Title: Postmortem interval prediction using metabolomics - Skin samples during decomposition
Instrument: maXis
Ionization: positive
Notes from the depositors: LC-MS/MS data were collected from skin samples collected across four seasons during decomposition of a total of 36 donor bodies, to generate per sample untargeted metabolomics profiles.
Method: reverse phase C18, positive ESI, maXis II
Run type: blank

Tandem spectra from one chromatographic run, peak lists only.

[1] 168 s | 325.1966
|MZ|height|
|---|---|
|325.1991|999|
|283.2583|503|
|267.2617|337|
|125.0961|280|
|303.0352|276|
|95.0853|223|
|285.2910|223|
|304.0473|219|
|105.0390|203|
|127.1132|199|
|163.1420|179|
|223.1220|154|
|287.0768|154|
|241.0368|150|

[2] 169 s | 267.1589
|MZ|height|
|---|---|
|249.1465|999|
|213.1289|688|
|143.0674|662|
|247.2535|662|
|245.0468|649|
|135.0868|519|
|265.1404|519|
|227.0405|506|
|229.0837|506|
|218.0251|467|
|265.2549|428|
|196.9648|415|
|215.0344|389|
|247.9544|169|

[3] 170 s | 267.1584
|MZ|height|
|---|---|
|216.0224|999|
|235.1398|908|
|251.1738|742|
|161.1357|711|
|263.0780|666|
|165.0791|500|
|245.0474|485|
|249.1612|424|
|113.0935|394|

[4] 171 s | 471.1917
|MZ|height|
|---|---|
|261.1120|999|
|233.0832|222|
|262.0842|145|
|233.0519|130|
|262.1231|85|
|197.1155|79|
|106.0424|74|
|234.0768|73|
|251.0827|65|
|261.0199|64|
|331.2198|62|
|469.1026|49|
|469.2538|49|
|261.8450|46|

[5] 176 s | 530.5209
|MZ|height|
|---|---|
|337.1006|999|
|225.0045|341|
|433.0743|284|
|485.9377|280|
|492.2879|272|
|357.0433|244|
|234.0750|223|
|227.9255|179|
|338.1148|179|
|317.1782|166|
|357.2337|162|
|215.0364|154|
|323.1018|154|
|339.2018|150|

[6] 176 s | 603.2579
|MZ|height|
|---|---|
|365.1346|999|
|366.1410|307|
|337.1018|299|
|261.1151|221|
|367.1234|209|
|339.2178|169|
|307.9422|163|
|262.1160|159|
|265.2468|139|
|282.9857|115|
|346.0386|113|
|292.9042|111|
|291.1215|107|
|407.0588|107|

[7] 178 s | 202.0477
|MZ|height|
|---|---|
|202.0493|999|
|107.0885|200|
|183.0683|196|
|124.1164|172|
|187.0966|172|
|199.0530|155|
|185.8353|62|

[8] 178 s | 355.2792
|MZ|height|
|---|---|
|355.2820|999|
|335.2773|222|
|332.2128|176|
|163.0709|163|
|353.2628|160|
|195.0972|118|
|219.0677|108|
|312.9559|108|
|330.0728|36|

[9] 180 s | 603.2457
|MZ|height|
|---|---|
|365.1311|999|
|261.1099|369|
|366.1363|256|
|337.1043|231|
|416.9633|163|
|302.1021|140|
|233.0201|136|
|409.0601|131|
|339.1990|129|
|289.1281|120|
|337.2199|97|
|291.1021|95|
|267.1531|90|
|521.0160|90|

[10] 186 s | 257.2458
|MZ|height|
|---|---|
|105.0350|999|
|103.0701|844|
|163.0824|690|
|227.0126|690|
|157.1121|647|
|126.1006|591|
|223.1369|577|
|233.0574|521|
|173.1220|493|
|149.0572|478|
|140.9264|450|
|167.0421|324|

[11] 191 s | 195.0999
|MZ|height|
|---|---|
|195.1003|999|
|194.0940|142|
|195.1899|38|

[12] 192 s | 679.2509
|MZ|height|
|---|---|
|365.1352|999|
|337.0998|433|
|366.1410|215|
|338.1100|118|
|367.1444|75|
|339.1122|31|
|338.0405|20|
|365.0346|18|
|105.0227|13|
|365.9600|13|
|243.0662|12|
|562.0438|11|
|155.9921|10|
|90.0683|10|
